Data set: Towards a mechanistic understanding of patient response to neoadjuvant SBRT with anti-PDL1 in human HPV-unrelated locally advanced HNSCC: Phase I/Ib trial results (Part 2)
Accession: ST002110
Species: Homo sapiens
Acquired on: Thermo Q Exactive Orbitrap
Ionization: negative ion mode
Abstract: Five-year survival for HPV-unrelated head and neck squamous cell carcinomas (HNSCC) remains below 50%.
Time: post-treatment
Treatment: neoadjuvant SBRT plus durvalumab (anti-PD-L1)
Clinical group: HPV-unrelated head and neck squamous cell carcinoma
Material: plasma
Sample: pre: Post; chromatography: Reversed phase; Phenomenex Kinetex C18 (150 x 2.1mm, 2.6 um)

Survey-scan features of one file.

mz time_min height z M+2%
228.064 2.27 3.1e4 - -
193.051 2.27 3.0e4 - -
168.019 2.27 3.0e4 - -
109.998 2.27 8.8e4 - -
122.022 2.27 3.3e4 - -
114.018 2.27 3.1e4 - -
122.054 2.27 2.5e4 - -
164.033 2.28 5.3e4 - -
179.035 2.28 4.6e4 - -
185.010 2.28 3.8e4 - -
126.008 2.28 3.4e4 - -
179.020 2.28 3.2e4 - -
268.059 2.28 3.2e4 - -
236.057 2.28 3.2e4 - -
217.047 2.28 3.1e4 - -
278.079 2.28 2.7e4 - -
206.031 2.28 2.7e4 - -
146.022 2.28 2.0e5 - -
140.024 2.28 2.0e5 - -
165.041 2.28 1.9e5 - -
183.030 2.28 1.9e5 - -
169.038 2.28 1.9e5 - -
185.046 2.28 1.8e5 - -
180.031 2.28 1.8e5 - -
199.037 2.28 1.7e5 - -
175.061 2.28 1.7e5 - -
169.015 2.28 1.7e5 - -
212.057 2.28 1.6e5 - -
194.046 2.28 1.6e5 - -
148.014 2.28 1.6e5 - -
154.027 2.28 1.5e5 - -
161.009 2.28 1.5e5 - -
185.057 2.28 1.5e5 - -
155.023 2.28 1.5e5 - -
171.041 2.28 1.5e5 - -
129.032 2.28 1.5e5 - -
114.008 2.28 1.4e5 - -
148.033 2.28 1.4e5 - -
181.051 2.28 1.4e5 - -
135.019 2.28 1.4e5 - -
162.030 2.28 1.3e5 - -
225.052 2.28 1.3e5 - -
91.012 2.28 1.3e5 - -
189.041 2.28 1.2e5 - -
160.014 2.28 1.2e5 - -
132.006 2.28 1.2e5 - -
121.039 2.28 1.2e5 - -
145.027 2.28 1.1e5 - -
236.069 2.28 1.1e5 - -
119.047 2.28 1.1e5 - -
183.054 2.28 1.1e5 - -
128.024 2.28 1.1e5 - -
187.025 2.28 1.1e5 - -
196.026 2.28 1.0e5 - -
169.026 2.28 1.0e5 - -
121.022 2.28 1.0e5 - -
165.020 2.28 1.0e5 - -
208.062 2.28 1.0e5 - -
201.052 2.28 9.9e4 - -
172.038 2.28 9.9e4 - -
173.033 2.28 9.9e4 - -
223.037 2.28 9.0e4 - -
176.057 2.28 8.8e4 - -
176.020 2.28 8.4e4 - -
237.053 2.28 8.0e4 - -
77.013 2.28 7.9e4 - -
137.034 2.28 7.9e4 - -
192.031 2.28 7.8e4 - -
158.054 2.28 7.5e4 - -
216.052 2.28 7.5e4 - -
224.068 2.28 7.5e4 - -
206.046 2.28 7.5e4 - -
187.036 2.28 7.4e4 - -
252.064 2.28 7.3e4 - -
168.043 2.28 7.2e4 - -
115.029 2.28 6.9e4 - -
215.032 2.28 6.8e4 - -
200.021 2.28 6.8e4 - -
250.084 2.28 6.7e4 - -
160.033 2.28 6.5e4 - -
199.062 2.28 6.4e4 - -
224.057 2.28 6.3e4 - -
152.045 2.28 6.2e4 - -
208.037 2.28 5.9e4 - -
157.038 2.28 5.4e4 - -
222.042 2.28 5.3e4 - -
140.012 2.28 5.3e4 - -
119.043 2.28 5.3e4 - -
196.050 2.28 5.2e4 - -
124.998 2.28 5.2e4 - -
122.011 2.28 5.0e4 - -
199.049 2.28 4.8e4 - -
198.053 2.28 4.7e4 - -
250.048 2.28 4.6e4 - -
227.032 2.28 4.3e4 - -
192.052 2.28 4.2e4 - -
195.030 2.28 4.2e4 - -
147.006 2.28 4.1e4 - -
96.031 2.28 4.1e4 - -
235.037 2.28 4.1e4 - -
147.043 2.28 3.9e4 - -
181.039 2.28 3.9e4 - -
157.027 2.28 3.9e4 - -
220.062 2.28 3.9e4 - -
260.069 2.28 3.7e4 - -
209.046 2.28 3.6e4 - -
211.049 2.28 3.6e4 - -
195.054 2.28 3.6e4 - -
247.073 2.28 3.6e4 - -
189.028 2.28 3.5e4 - -
253.809 2.28 3.5e4 - -
228.089 2.28 3.5e4 - -
162.017 2.28 3.3e4 - -
186.030 2.28 3.3e4 - -
169.034 2.28 3.3e4 - -
275.080 2.28 3.2e4 - -
198.029 2.28 3.2e4 - -
240.052 2.28 3.0e4 - -
164.057 2.28 2.9e4 - -
181.015 2.28 2.9e4 - -
198.065 2.28 2.9e4 - -
186.005 2.28 2.8e4 - -
147.049 2.28 2.4e4 - -
305.197 2.29 9.7e4 - -
185.154 2.29 9.6e4 - -
254.079 2.29 4.6e4 - -
208.050 2.29 4.0e4 - -
366.221 2.29 3.5e4 - -
468.289 2.29 3.4e4 - -
818.591 2.29 3.3e4 - -
236.032 2.29 2.9e4 - -
844.607 2.29 2.9e4 - -
231.042 2.29 2.0e4 - -
222.053 2.30 1.1e5 - -
123.006 2.30 1.1e5 - -
158.022 2.30 8.8e4 - -
239.068 2.30 8.5e4 - -
185.033 2.30 8.4e4 - -
210.053 2.30 7.9e4 - -
235.073 2.30 7.8e4 - -
158.059 2.30 7.5e4 - -
144.039 2.30 7.2e4 - -
238.084 2.30 6.7e4 - -
171.054 2.30 6.3e4 - -
159.041 2.30 5.3e4 - -
226.084 2.30 5.2e4 - -
171.018 2.30 5.1e4 - -
219.042 2.30 4.7e4 - -
266.116 2.30 4.3e4 - -
201.077 2.30 3.7e4 - -
172.070 2.30 3.6e4 - -
253.084 2.30 3.6e4 - -
134.893 2.30 3.5e4 - -
186.053 2.30 3.1e4 - -
91.005 2.30 3.1e4 - -
199.045 2.30 3.0e4 - -
279.075 2.30 3.0e4 - -
88.005 2.30 3.0e4 - -
172.034 2.30 2.7e4 - -
223.170 2.31 1.8e5 - -
134.058 2.31 8.1e4 - -
187.049 2.31 7.9e4 - -
212.045 2.31 5.3e4 - -
241.084 2.31 5.2e4 - -
100.022 2.31 3.2e4 - -
215.104 2.31 2.2e4 - -
105.032 2.32 1.7e5 - -
132.043 2.32 4.0e4 - -
210.065 2.32 3.4e4 - -
256.059 2.32 2.1e4 - -
145.038 2.33 9.8e4 - -
148.038 2.33 7.9e4 - -
100.014 2.33 7.6e4 - -
109.022 2.33 5.9e4 - -
229.084 2.33 5.5e4 - -
148.001 2.33 5.4e4 - -
194.034 2.33 4.9e4 - -
159.049 2.33 4.4e4 - -
112.998 2.33 4.1e4 - -
194.021 2.33 3.7e4 - -
127.016 2.33 3.6e4 - -
178.049 2.33 3.4e4 - -
131.023 2.33 3.2e4 - -
172.014 2.33 3.1e4 - -
105.027 2.33 3.1e4 - -
173.070 2.33 2.9e4 - -
268.095 2.33 2.7e4 - -
175.037 2.33 2.7e4 - -
247.048 2.33 2.4e4 - -
191.093 2.34 2.1e4 - -
193.051 2.36 3.0e4 - -
174.049 2.36 3.0e4 - -
467.286 2.37 9.2e4 - -
164.082 2.37 2.3e4 - -
226.060 2.37 2.1e4 - -
212.021 2.37 1.9e4 - -
214.109 2.37 1.9e4 - -
297.047 2.39 1.1e5 - -
191.020 2.39 2.5e4 - -
265.059 2.39 1.7e4 - -
297.243 2.39 4.5e4 - -
112.986 2.39 2.4e4 - -
228.063 2.39 1.9e4 - -
127.016 2.40 2.5e4 - -
174.005 2.44 2.0e4 - -
215.104 2.44 1.8e4 - -
112.014 2.44 1.8e4 - -
199.045 2.44 1.7e4 - -
192.015 2.44 1.6e4 - -
131.023 2.44 1.6e4 - -
154.027 2.45 8.6e4 - -
238.073 2.45 1.7e4 - -
500.278 2.45 3.7e4 - -
228.064 2.45 1.9e4 - -
157.027 2.45 1.8e4 - -
301.217 2.47 1.3e5 - -
143.018 2.47 1.8e4 - -
407.265 2.48 1.6e4 - -
868.606 2.48 1.4e4 - -
213.041 2.48 2.2e4 - -
802.561 2.50 8.1e4 1 -
761.582 2.50 4.8e4 1 -
844.606 2.50 4.5e4 1 -
818.589 2.50 4.1e4 - -
827.564 2.50 3.9e4 1 -
747.566 2.50 2.7e4 - -
830.592 2.50 2.5e4 - -
816.575 2.50 9.4e4 1 -
842.588 2.50 3.1e4 - -
443.242 2.50 1.8e4 - -
241.120 2.50 1.6e4 - -
213.185 2.52 1.6e5 - -
109.027 2.52 2.2e4 - -
179.020 2.52 1.9e4 - -
125.009 2.52 1.8e4 - -
203.068 2.52 1.8e4 - -
136.998 2.52 1.7e4 - -
276.100 2.52 1.7e4 - -
170.071 2.52 1.6e4 - -
141.029 2.52 1.6e4 - -
152.009 2.52 1.9e4 - -
104.000 2.52 1.9e4 - -
110.023 2.52 1.6e4 - -
124.027 2.52 1.6e4 - -
112.014 2.52 1.5e4 - -
253.048 2.52 1.4e4 - -
127.015 2.52 1.4e4 - -
92.013 2.53 1.9e4 - -
139.014 2.53 1.9e4 - -
100.022 2.53 1.7e4 - -
83.000 2.53 1.6e4 - -
162.053 2.54 1.5e4 - -
178.036 2.54 1.7e4 - -
327.233 2.55 1.8e5 - -
203.093 2.56 1.7e4 - -
191.093 2.57 2.0e4 - -
249.064 2.57 1.7e4 - -
166.061 2.57 1.5e4 - -
188.033 2.57 1.5e4 - -
476.278 2.58 2.2e4 - -
166.025 2.58 1.5e4 - -
114.008 2.59 6.8e4 - -
213.041 2.59 1.8e4 - -
193.072 2.59 1.6e4 - -
197.065 2.59 1.6e4 - -
111.055 2.59 1.5e4 - -
103.029 2.59 1.4e4 - -
268.059 2.59 1.3e4 - -
186.030 2.59 1.5e4 - -
179.023 2.61 1.9e4 - -
211.062 2.61 1.9e4 - -
275.080 2.61 1.7e4 - -
211.050 2.62 1.5e4 - -
885.550 2.63 1.6e5 1 14
112.986 2.63 2.7e4 - -
377.289 2.63 2.2e4 - -
325.184 2.63 1.8e4 - -
468.289 2.63 1.8e4 - -
520.393 2.63 1.8e4 - -
103.002 2.63 1.7e4 - -
279.111 2.63 1.6e4 - -
127.015 2.63 1.6e4 - -
176.093 2.63 1.5e4 - -
110.023 2.63 1.4e4 - -
162.053 2.63 1.3e4 - -
154.027 2.64 8.9e4 - -
840.576 2.64 8.6e4 - -
826.561 2.64 6.3e4 - -
868.607 2.64 2.0e4 - -
168.019 2.64 2.0e4 - -
181.039 2.64 2.0e4 - -
215.104 2.64 1.8e4 - -
136.998 2.64 1.8e4 - -
148.070 2.64 1.7e4 - -
122.022 2.64 1.6e4 - -
169.034 2.64 1.6e4 - -
215.057 2.64 1.5e4 - -
125.054 2.64 1.3e4 - -
866.592 2.64 2.4e4 - -
845.610 2.64 1.4e4 - -
131.060 2.64 1.4e4 - -
192.015 2.67 1.3e4 - -
329.248 2.68 2.0e5 - -
263.080 2.68 1.7e4 - -
189.028 2.68 1.4e4 - -
198.061 2.68 1.4e4 - -
195.054 2.68 1.4e4 - -
100.022 2.68 1.2e4 - -
178.036 2.69 1.5e4 - -
198.029 2.69 1.2e4 - -
228.064 2.69 1.2e4 - -
112.986 2.70 2.2e4 - -
583.512 2.71 1.7e5 1 -
349.205 2.71 7.6e4 - -
299.223 2.71 4.8e4 - -
122.071 2.71 1.3e4 - -
366.268 2.71 1.3e4 - -
249.053 2.72 1.5e4 - -
236.057 2.72 1.5e4 - -
127.016 2.72 1.4e4 - -
861.550 2.74 2.3e4 - -
111.055 2.74 1.6e4 - -
819.593 2.74 1.4e4 - -
174.005 2.74 1.4e4 - -
158.911 2.74 1.2e4 - -
841.579 2.75 4.4e4 - -
112.986 2.75 1.9e4 - -
520.393 2.75 1.6e4 - -
845.610 2.75 1.4e4 - -
792.531 2.75 1.4e4 - -
226.109 2.75 1.3e4 - -
377.301 2.75 1.2e4 - -
253.809 2.75 1.2e4 - -
117.032 2.76 1.1e4 - -
609.528 2.77 1.4e5 1 -
559.473 2.77 1.3e5 - -
375.221 2.77 1.1e5 - -
315.209 2.77 4.6e4 - -
862.553 2.77 1.3e4 - -
325.238 2.77 8.7e4 - -
329.248 2.78 6.3e4 - -
247.074 2.78 1.4e4 - -
131.060 2.78 1.2e4 - -
325.184 2.79 1.7e4 - -
241.217 2.79 1.0e5 - -
249.053 2.81 2.0e4 - -
211.050 2.81 1.6e4 - -
114.008 2.82 6.3e4 - -
179.023 2.82 1.8e4 - -
188.033 2.82 1.7e4 - -
193.039 2.82 1.4e4 - -
803.564 2.83 2.6e4 - -
209.046 2.84 1.6e4 - -
137.009 2.84 2.0e4 - -
127.015 2.84 1.7e4 - -
172.014 2.84 1.6e4 - -
174.005 2.84 1.6e4 - -
139.014 2.84 1.5e4 - -
112.986 2.85 1.8e4 - -
114.018 2.85 1.8e4 - -
192.052 2.85 1.6e4 - -
181.039 2.85 1.6e4 - -
520.392 2.85 1.6e4 - -
203.068 2.85 1.4e4 - -
255.100 2.85 1.3e4 - -
109.027 2.85 1.3e4 - -
305.248 2.86 2.0e5 1 -
122.022 2.86 1.9e4 - -
255.063 2.86 1.7e4 - -
122.054 2.86 1.7e4 - -
174.053 2.86 1.6e4 - -
199.081 2.86 1.4e4 - -
276.100 2.87 1.5e4 - -
218.104 2.87 1.4e4 - -
265.148 2.87 1.3e4 - -
127.015 2.89 1.5e4 - -
131.024 2.89 1.3e4 - -
366.268 2.89 1.6e4 - -
228.100 2.89 1.5e4 - -
141.030 2.89 1.4e4 - -
139.050 2.89 1.3e4 - -
114.008 2.91 8.1e4 - -
238.073 2.91 1.5e4 - -
125.054 2.91 1.5e4 - -
91.005 2.91 1.5e4 - -
131.060 2.91 1.4e4 - -
325.184 2.91 1.6e4 - -
187.098 2.91 1.6e4 - -
816.530 2.91 1.6e4 - -
253.809 2.91 1.5e4 - -
178.036 2.91 1.5e4 - -
141.016 2.91 1.5e4 - -
117.032 2.91 1.4e4 - -
160.910 2.91 1.4e4 - -
152.009 2.92 1.5e4 - -
792.532 2.93 1.5e4 - -
278.079 2.94 1.6e4 - -
291.111 2.94 1.4e4 - -
203.093 2.95 1.5e4 - -
305.248 2.96 4.3e4 - -
